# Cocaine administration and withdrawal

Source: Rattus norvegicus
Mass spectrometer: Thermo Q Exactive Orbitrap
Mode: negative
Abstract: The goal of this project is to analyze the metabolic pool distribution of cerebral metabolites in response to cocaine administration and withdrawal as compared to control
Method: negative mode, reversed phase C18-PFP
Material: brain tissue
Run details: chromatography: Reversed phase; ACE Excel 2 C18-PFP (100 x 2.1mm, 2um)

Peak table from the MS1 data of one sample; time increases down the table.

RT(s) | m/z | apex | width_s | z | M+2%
354 | 656.7 | 2.7e4 | 2 | - | -
354 | 299.3 | 1.9e4 | 2 | - | -
354 | 837.9 | 1.8e4 | 6 | - | -
354 | 566.5 | 1.3e4 | 2 | - | -
354 | 910.7 | 1.1e4 | 7 | - | -
354 | 999.5 | 8.5e3 | 4 | - | -
354 | 711.5 | 6.5e3 | 5 | - | -
354 | 678.1 | 5.7e3 | 6 | - | -
354 | 891.6 | 2.0e4 | 7 | - | -
354 | 900.4 | 2.0e4 | 2 | - | -
354 | 665.5 | 1.6e4 | 2 | - | -
354 | 911.8 | 1.6e4 | 2 | - | -
354 | 822.3 | 1.5e4 | 3 | 1 | -
354 | 824.8 | 1.2e4 | 5 | - | -
354 | 840.4 | 1.1e4 | 5 | - | -
354 | 462.4 | 1.1e4 | 3 | - | -
354 | 562.7 | 8.2e3 | 5 | - | -
354 | 721.7 | 7.6e3 | 2 | - | -
354 | 478.6 | 5.8e3 | 2 | - | -
354 | 855.7 | 5.7e3 | 6 | - | -
355 | 420.9 | 3.5e4 | 3 | - | -
355 | 595.4 | 1.8e4 | 3 | - | -
355 | 724.4 | 1.7e4 | 4 | - | -
355 | 883.4 | 1.7e4 | 4 | - | -
355 | 382.3 | 1.5e4 | 4 | - | -
355 | 383.3 | 1.0e4 | 3 | - | -
355 | 791.4 | 9.0e3 | 3 | - | -
355 | 506.4 | 8.7e3 | 4 | - | -
355 | 797.5 | 8.2e3 | 3 | - | -
355 | 989.9 | 7.7e3 | 7 | - | -
355 | 735.5 | 6.7e3 | 7 | - | -
355 | 976.7 | 6.5e3 | 4 | - | -
355 | 498.4 | 6.4e3 | 4 | - | -
355 | 358.4 | 5.7e3 | 5 | - | -
355 | 846.6 | 2.3e4 | 2 | - | -
355 | 111.0 | 1.7e4 | 4 | - | -
355 | 971.7 | 1.7e4 | 6 | - | -
355 | 530.3 | 1.5e4 | 2 | - | -
355 | 726.4 | 1.3e4 | 6 | - | -
355 | 541.4 | 1.3e4 | 4 | - | -
355 | 795.4 | 1.1e4 | 4 | - | -
355 | 715.5 | 1.0e4 | 6 | - | -
355 | 500.2 | 1.0e4 | 2 | - | -
355 | 578.1 | 9.9e3 | 3 | - | -
355 | 523.3 | 9.8e3 | 5 | - | -
355 | 935.7 | 8.9e3 | 5 | - | -
355 | 880.7 | 8.8e3 | 4 | - | -
355 | 625.2 | 7.8e3 | 8 | - | -
355 | 508.5 | 6.1e3 | 8 | - | -
355 | 309.3 | 4.2e4 | 2 | 1 | -
355 | 662.7 | 2.5e4 | 15 | - | -
355 | 639.8 | 2.4e4 | 3 | - | -
355 | 555.5 | 2.3e4 | 4 | - | -
355 | 980.4 | 2.1e4 | 13 | - | -
355 | 763.6 | 2.0e4 | 5 | - | -
355 | 341.4 | 1.5e4 | 3 | - | -
355 | 802.7 | 1.4e4 | 5 | - | -
355 | 943.8 | 1.3e4 | 2 | - | -
355 | 422.3 | 1.1e4 | 3 | - | -
355 | 994.6 | 9.0e3 | 8 | - | -
355 | 989.2 | 9.0e3 | 6 | - | -
355 | 858.6 | 8.8e3 | 3 | - | -
355 | 868.3 | 8.2e3 | 7 | - | -
355 | 854.0 | 8.2e3 | 7 | - | -
356 | 433.2 | 3.6e4 | 2 | - | -
356 | 569.3 | 2.5e4 | 2 | - | -
356 | 241.3 | 2.3e4 | 2 | - | -
356 | 540.3 | 1.9e4 | 2 | - | -
356 | 954.4 | 1.4e4 | 3 | - | -
356 | 852.7 | 1.3e4 | 6 | - | -
356 | 851.6 | 1.2e4 | 4 | - | -
356 | 653.4 | 1.2e4 | 4 | - | -
356 | 778.7 | 1.2e4 | 3 | - | -
356 | 698.6 | 1.0e4 | 6 | - | -
356 | 315.0 | 1.0e4 | 3 | - | -
356 | 726.8 | 9.8e3 | 10 | - | -
356 | 767.6 | 9.2e3 | 3 | - | -
356 | 962.3 | 8.3e3 | 2 | - | -
356 | 934.6 | 6.7e3 | 4 | - | -
356 | 780.7 | 6.5e3 | 6 | - | -
356 | 621.4 | 6.0e3 | 7 | - | -
356 | 616.4 | 5.8e3 | 5 | - | -
356 | 165.1 | 5.6e3 | 7 | - | -
356 | 926.1 | 1.8e4 | 12 | - | -
356 | 681.5 | 1.3e4 | 6 | 1 | -
356 | 922.4 | 1.2e4 | 7 | - | -
356 | 967.5 | 1.2e4 | 4 | - | -
356 | 640.4 | 1.1e4 | 4 | - | -
356 | 804.1 | 8.4e3 | 6 | - | -
356 | 884.9 | 7.6e3 | 7 | - | -
356 | 666.8 | 7.6e3 | 4 | - | -
356 | 734.5 | 7.3e3 | 13 | - | -
356 | 899.4 | 7.1e3 | 4 | - | -
356 | 424.3 | 6.4e3 | 2 | - | -
357 | 946.2 | 2.4e4 | 4 | - | -
357 | 916.3 | 2.3e4 | 18 | - | -
357 | 838.5 | 1.8e4 | 4 | 1 | -
357 | 885.8 | 1.8e4 | 4 | - | -
357 | 906.3 | 1.4e4 | 6 | - | -
357 | 339.3 | 1.3e4 | 7 | - | -
357 | 892.2 | 1.2e4 | 12 | - | -
357 | 953.4 | 1.1e4 | 6 | - | -
357 | 972.5 | 1.1e4 | 3 | - | -
357 | 969.7 | 8.5e3 | 7 | - | -
357 | 737.9 | 8.0e3 | 5 | - | -
357 | 996.1 | 7.6e3 | 7 | - | -
357 | 998.1 | 7.2e3 | 4 | - | -
357 | 336.3 | 6.9e3 | 6 | - | -
357 | 798.7 | 6.9e3 | 6 | - | -
357 | 535.4 | 6.7e3 | 9 | - | -
357 | 507.6 | 6.2e3 | 3 | - | -
357 | 818.3 | 2.2e4 | 3 | 1 | -
357 | 764.7 | 2.1e4 | 6 | 1 | -
357 | 406.5 | 1.4e4 | 4 | - | -
357 | 850.7 | 1.4e4 | 4 | - | -
357 | 925.4 | 1.3e4 | 4 | - | -
357 | 943.2 | 1.3e4 | 1 | - | -
357 | 429.2 | 9.8e3 | 9 | - | -
357 | 823.9 | 9.6e3 | 2 | - | -
357 | 969.3 | 9.4e3 | 2 | - | -
357 | 949.8 | 8.5e3 | 13 | - | -
357 | 832.6 | 4.2e4 | 11 | - | -
357 | 966.2 | 3.6e4 | 4 | 1 | -
357 | 878.4 | 2.6e4 | 16 | - | -
357 | 273.3 | 1.9e4 | 4 | - | -
357 | 629.6 | 1.8e4 | 2 | - | -
357 | 741.8 | 1.8e4 | 11 | - | -
357 | 630.8 | 1.6e4 | 6 | - | -
357 | 952.9 | 1.5e4 | 7 | - | -
357 | 848.6 | 1.5e4 | 9 | - | -
357 | 907.7 | 1.4e4 | 3 | - | -
357 | 85.0 | 1.3e4 | 21 | - | -
357 | 883.9 | 1.3e4 | 4 | - | -
357 | 725.1 | 1.3e4 | 4 | - | -
357 | 828.5 | 1.1e4 | 9 | - | -
357 | 802.1 | 1.0e4 | 3 | - | -
357 | 865.5 | 1.0e4 | 3 | - | -
357 | 348.6 | 9.8e3 | 3 | - | -
357 | 921.4 | 8.9e3 | 7 | - | -
357 | 169.1 | 8.9e3 | 14 | - | -
357 | 895.6 | 8.8e3 | 4 | - | -
357 | 245.3 | 8.3e3 | 3 | - | -
357 | 868.8 | 7.9e3 | 3 | - | -
357 | 886.2 | 7.8e3 | 4 | - | -
357 | 448.5 | 7.7e3 | 13 | - | -
357 | 626.3 | 6.8e3 | 5 | - | -
357 | 705.6 | 6.4e3 | 3 | - | -
357 | 295.3 | 5.7e3 | 2 | - | -
358 | 394.6 | 3.7e4 | 5 | - | -
358 | 418.4 | 3.0e4 | 4 | - | -
358 | 755.9 | 2.4e4 | 2 | 1 | -
358 | 405.4 | 2.1e4 | 2 | - | -
358 | 754.8 | 2.0e4 | 2 | - | -
358 | 975.8 | 1.8e4 | 3 | 1 | -
358 | 437.1 | 1.5e4 | 2 | 1 | -
358 | 913.4 | 1.5e4 | 12 | - | -
358 | 451.4 | 1.2e4 | 4 | - | -
358 | 796.0 | 1.2e4 | 6 | - | -
358 | 986.9 | 1.1e4 | 2 | - | -
358 | 315.3 | 1.0e4 | 2 | - | -
358 | 512.8 | 9.2e3 | 2 | - | -
358 | 455.2 | 8.4e3 | 4 | - | -
358 | 701.5 | 6.9e3 | 4 | - | -
358 | 636.9 | 6.9e3 | 2 | - | -
358 | 135.0 | 6.7e3 | 16 | - | -
358 | 166.1 | 6.0e3 | 5 | - | -
358 | 91.0 | 3.7e4 | 6 | - | -
358 | 407.4 | 2.9e4 | 2 | - | -
358 | 897.8 | 2.7e4 | 3 | 1 | -
358 | 976.2 | 2.4e4 | 5 | 1 | -
358 | 404.5 | 1.9e4 | 4 | - | -
358 | 719.6 | 1.6e4 | 13 | 1 | -
358 | 657.7 | 1.4e4 | 11 | - | -
358 | 970.3 | 1.4e4 | 5 | - | -
358 | 335.4 | 1.4e4 | 2 | - | -
358 | 373.3 | 1.3e4 | 3 | - | -
358 | 733.5 | 1.2e4 | 5 | - | -
358 | 650.7 | 1.2e4 | 9 | - | -
358 | 716.1 | 1.1e4 | 3 | - | -
358 | 817.6 | 9.8e3 | 5 | - | -
358 | 374.3 | 9.2e3 | 3 | - | -
358 | 995.8 | 9.1e3 | 3 | - | -
358 | 159.0 | 8.5e3 | 4 | - | -
358 | 827.1 | 1.8e4 | 3 | - | -
358 | 940.1 | 1.8e4 | 9 | - | -
358 | 988.0 | 1.2e4 | 4 | - | -
358 | 474.8 | 1.2e4 | 3 | - | -
358 | 364.4 | 1.1e4 | 7 | - | -
358 | 708.4 | 1.0e4 | 6 | - | -
358 | 693.5 | 9.7e3 | 7 | - | -
358 | 962.7 | 9.0e3 | 2 | - | -
358 | 768.4 | 8.9e3 | 2 | - | -
358 | 609.6 | 8.8e3 | 3 | - | -
358 | 493.5 | 8.6e3 | 4 | - | -
358 | 607.6 | 8.6e3 | 6 | - | -
358 | 869.7 | 8.6e3 | 10 | - | -
358 | 219.3 | 7.5e3 | 5 | - | -
358 | 935.4 | 6.7e3 | 8 | - | -
358 | 747.5 | 6.6e3 | 12 | - | -
358 | 137.0 | 5.7e3 | 6 | - | -
358 | 639.0 | 5.7e3 | 3 | - | -
359 | 417.3 | 4.1e4 | 2 | - | -
359 | 898.1 | 2.7e4 | 5 | - | -
359 | 428.7 | 1.6e4 | 2 | - | -
359 | 658.1 | 1.3e4 | 6 | - | -
359 | 840.0 | 1.2e4 | 2 | - | -
359 | 710.4 | 1.1e4 | 6 | - | -
359 | 982.5 | 1.1e4 | 4 | - | -
359 | 709.5 | 1.0e4 | 7 | - | -
359 | 886.6 | 9.8e3 | 3 | - | -
359 | 753.1 | 9.5e3 | 5 | - | -
359 | 984.7 | 8.2e3 | 3 | - | -
359 | 706.7 | 7.3e3 | 5 | - | -
359 | 647.8 | 2.4e4 | 6 | - | -
359 | 852.1 | 1.9e4 | 4 | 1 | -
359 | 729.7 | 1.7e4 | 4 | - | -
359 | 668.5 | 1.4e4 | 4 | 1 | -
359 | 960.2 | 1.1e4 | 6 | - | -
359 | 728.2 | 1.1e4 | 3 | - | -
359 | 870.4 | 9.2e3 | 7 | - | -
359 | 563.6 | 8.9e3 | 11 | - | -
359 | 893.7 | 8.6e3 | 5 | - | -
359 | 500.7 | 8.2e3 | 3 | - | -
359 | 533.2 | 7.3e3 | 4 | - | -
359 | 413.3 | 5.6e3 | 6 | - | -
360 | 891.2 | 3.4e4 | 12 | - | -
360 | 556.2 | 2.4e4 | 3 | 1 | -
360 | 519.4 | 1.8e4 | 3 | 1 | -
360 | 452.3 | 1.8e4 | 2 | - | -
360 | 835.8 | 1.6e4 | 4 | - | -
360 | 937.8 | 1.3e4 | 3 | - | -
360 | 618.4 | 1.1e4 | 2 | - | -
360 | 816.5 | 1.0e4 | 2 | - | -
360 | 558.4 | 9.0e3 | 3 | - | -
360 | 828.8 | 9.0e3 | 3 | - | -
360 | 839.6 | 8.9e3 | 3 | - | -
360 | 880.2 | 8.3e3 | 3 | - | -
360 | 971.3 | 8.2e3 | 3 | - | -
360 | 197.1 | 6.7e3 | 6 | - | -
360 | 261.2 | 6.6e3 | 2 | - | -
360 | 566.4 | 3.4e4 | 3 | 1 | -
360 | 664.9 | 2.8e4 | 3 | - | -
360 | 745.9 | 1.7e4 | 3 | - | -
360 | 818.5 | 1.6e4 | 4 | - | -
360 | 173.0 | 1.5e4 | 16 | - | -
360 | 686.9 | 1.5e4 | 3 | - | -
360 | 540.9 | 1.3e4 | 3 | - | -
360 | 663.7 | 1.3e4 | 6 | - | -
360 | 842.2 | 1.2e4 | 11 | - | -
360 | 679.7 | 1.1e4 | 5 | - | -
360 | 507.5 | 1.1e4 | 2 | - | -
360 | 519.7 | 1.0e4 | 6 | - | -
360 | 723.9 | 9.8e3 | 4 | - | -
360 | 697.8 | 8.8e3 | 4 | - | -
360 | 639.6 | 8.5e3 | 8 | - | -
360 | 522.5 | 8.0e3 | 4 | - | -
360 | 578.3 | 6.3e3 | 3 | - | -
360 | 822.2 | 6.1e3 | 3 | - | -
360 | 727.3 | 6.0e3 | 2 | - | -
360 | 620.4 | 5.7e3 | 3 | - | -
361 | 674.7 | 3.5e4 | 31 | - | -
361 | 762.6 | 2.6e4 | 10 | - | -
361 | 667.7 | 2.2e4 | 5 | - | -
361 | 773.6 | 1.7e4 | 8 | - | -
361 | 564.2 | 1.5e4 | 5 | - | -
361 | 909.6 | 1.4e4 | 3 | - | -
361 | 293.2 | 1.3e4 | 2 | - | -
361 | 684.6 | 1.3e4 | 5 | - | -
361 | 795.0 | 1.2e4 | 4 | - | -
361 | 567.1 | 1.1e4 | 3 | - | -
361 | 719.8 | 1.0e4 | 4 | - | -
361 | 771.2 | 9.8e3 | 6 | - | -
361 | 707.5 | 9.7e3 | 3 | - | -
361 | 809.0 | 9.0e3 | 3 | - | -
361 | 783.5 | 9.0e3 | 8 | - | -
361 | 475.4 | 8.7e3 | 13 | - | -
361 | 151.1 | 8.0e3 | 18 | - | -
361 | 941.3 | 6.6e3 | 3 | - | -
361 | 979.4 | 4.0e4 | 7 | - | -
361 | 371.0 | 2.9e4 | 4 | - | -
361 | 635.3 | 2.0e4 | 4 | - | -
361 | 606.6 | 1.9e4 | 7 | - | -
361 | 847.4 | 1.7e4 | 8 | - | -
361 | 857.5 | 1.3e4 | 9 | - | -
361 | 923.3 | 1.2e4 | 3 | - | -
361 | 844.3 | 1.2e4 | 3 | - | -
361 | 856.0 | 1.1e4 | 8 | - | -
361 | 688.8 | 1.1e4 | 5 | - | -
361 | 806.1 | 9.8e3 | 3 | - | -
361 | 985.8 | 9.0e3 | 7 | - | -
361 | 934.1 | 8.6e3 | 5 | - | -
361 | 953.7 | 8.3e3 | 3 | - | -
361 | 694.8 | 8.2e3 | 7 | - | -
361 | 291.3 | 7.5e3 | 7 | - | -
361 | 477.6 | 6.2e3 | 5 | - | -
361 | 782.1 | 2.2e4 | 7 | 1 | -
361 | 363.4 | 2.1e4 | 4 | - | -
361 | 928.2 | 1.7e4 | 5 | - | -
361 | 938.7 | 1.5e4 | 7 | - | -
361 | 825.5 | 1.4e4 | 10 | - | -
361 | 792.7 | 1.3e4 | 5 | 1 | -
361 | 796.8 | 1.1e4 | 4 | - | -
361 | 942.4 | 9.8e3 | 9 | - | -
361 | 375.3 | 7.5e3 | 3 | - | -
361 | 680.3 | 6.8e3 | 5 | - | -
362 | 718.6 | 2.6e4 | 5 | - | -
362 | 849.6 | 2.1e4 | 10 | - | -
362 | 740.5 | 1.4e4 | 8 | - | -
362 | 868.2 | 1.3e4 | 3 | - | -
362 | 993.6 | 1.0e4 | 7 | - | -
362 | 928.7 | 9.8e3 | 6 | - | -
362 | 988.6 | 9.4e3 | 2 | 1 | -
362 | 161.0 | 7.5e3 | 3 | - | -
362 | 690.8 | 7.0e3 | 7 | - | -
362 | 758.0 | 6.6e3 | 3 | - | -
362 | 749.6 | 6.1e3 | 8 | - | -
362 | 997.9 | 5.9e3 | 2 | - | -
362 | 981.1 | 1.6e4 | 4 | - | -
362 | 807.5 | 1.6e4 | 5 | - | -
362 | 973.4 | 1.5e4 | 3 | 1 | -
362 | 802.3 | 1.4e4 | 3 | - | -
362 | 698.8 | 1.4e4 | 3 | - | -
362 | 944.9 | 1.4e4 | 3 | - | -
362 | 879.5 | 1.2e4 | 3 | - | -
362 | 829.5 | 1.1e4 | 7 | - | -
362 | 853.0 | 1.0e4 | 2 | - | -
362 | 871.9 | 8.5e3 | 5 | - | -
362 | 778.6 | 8.1e3 | 4 | - | -
362 | 187.1 | 6.7e3 | 10 | - | -
362 | 123.0 | 6.7e3 | 15 | - | -
362 | 365.4 | 5.9e3 | 7 | - | -
362 | 683.7 | 5.9e3 | 7 | - | -
362 | 821.2 | 5.5e3 | 3 | - | -
363 | 836.2 | 1.4e4 | 3 | - | -
363 | 774.5 | 1.2e4 | 3 | - | -
363 | 952.4 | 1.2e4 | 6 | - | -
363 | 656.6 | 1.1e4 | 10 | - | -
363 | 892.4 | 9.5e3 | 6 | - | -
363 | 870.6 | 8.3e3 | 4 | - | -
363 | 855.5 | 7.6e3 | 5 | - | -
363 | 703.7 | 7.4e3 | 4 | - | -
363 | 822.5 | 6.3e3 | 4 | - | -
363 | 587.2 | 5.6e3 | 2 | - | -
363 | 978.8 | 3.1e4 | 12 | - | -
363 | 917.6 | 2.1e4 | 2 | - | -
363 | 434.6 | 2.0e4 | 2 | - | -
363 | 658.8 | 1.8e4 | 6 | - | -
363 | 846.1 | 1.4e4 | 5 | 1 | -
363 | 433.6 | 1.2e4 | 5 | - | -
363 | 824.5 | 1.1e4 | 8 | - | -
363 | 991.2 | 1.1e4 | 8 | - | -
363 | 609.2 | 1.0e4 | 3 | - | -
363 | 907.0 | 1.0e4 | 9 | - | -
363 | 506.5 | 9.6e3 | 4 | - | -
363 | 225.2 | 9.3e3 | 6 | - | -
363 | 933.5 | 8.6e3 | 7 | - | -
363 | 975.1 | 8.2e3 | 4 | - | -
363 | 681.9 | 7.8e3 | 5 | - | -
363 | 570.1 | 7.6e3 | 2 | - | -
364 | 311.3 | 4.0e4 | 3 | - | -
364 | 915.3 | 3.2e4 | 2 | - | -
364 | 343.3 | 3.2e4 | 3 | - | -
364 | 958.5 | 1.7e4 | 4 | 1 | -
364 | 404.4 | 1.7e4 | 4 | - | -
364 | 790.6 | 1.2e4 | 17 | - | -
364 | 967.7 | 1.1e4 | 4 | - | -
364 | 924.5 | 1.1e4 | 3 | - | -
364 | 655.7 | 9.8e3 | 3 | - | -
364 | 835.6 | 9.5e3 | 5 | - | -
364 | 797.9 | 9.2e3 | 4 | - | -
364 | 315.2 | 7.9e3 | 3 | - | -
364 | 250.4 | 7.5e3 | 6 | - | -
364 | 880.7 | 6.5e3 | 7 | - | -
364 | 914.1 | 1.9e4 | 3 | - | -
364 | 947.3 | 1.6e4 | 2 | - | -
364 | 922.6 | 1.3e4 | 4 | - | -
364 | 909.3 | 1.1e4 | 2 | - | -
364 | 636.3 | 1.0e4 | 3 | - | -
364 | 808.5 | 8.0e3 | 5 | - | -
364 | 776.6 | 7.5e3 | 8 | - | -
364 | 318.5 | 7.4e3 | 6 | - | -
364 | 941.9 | 7.2e3 | 3 | - | -
364 | 305.3 | 2.4e4 | 3 | - | -
364 | 800.2 | 1.8e4 | 11 | - | -
364 | 924.0 | 1.7e4 | 4 | - | -
364 | 919.2 | 1.4e4 | 17 | - | -
364 | 676.8 | 1.1e4 | 16 | - | -
364 | 709.0 | 1.1e4 | 4 | - | -
364 | 654.6 | 9.7e3 | 15 | - | -
364 | 644.9 | 9.6e3 | 7 | - | -
364 | 845.5 | 8.7e3 | 4 | - | -
364 | 436.1 | 8.4e3 | 2 | - | -
364 | 745.6 | 7.8e3 | 5 | - | -
364 | 401.0 | 6.8e3 | 4 | - | -
364 | 984.1 | 6.3e3 | 5 | - | -
364 | 399.5 | 5.8e3 | 7 | - | -
364 | 781.7 | 5.8e3 | 4 | - | -
365 | 340.9 | 2.7e4 | 2 | - | -
365 | 384.5 | 2.1e4 | 3 | - | -
365 | 352.6 | 1.9e4 | 2 | - | -
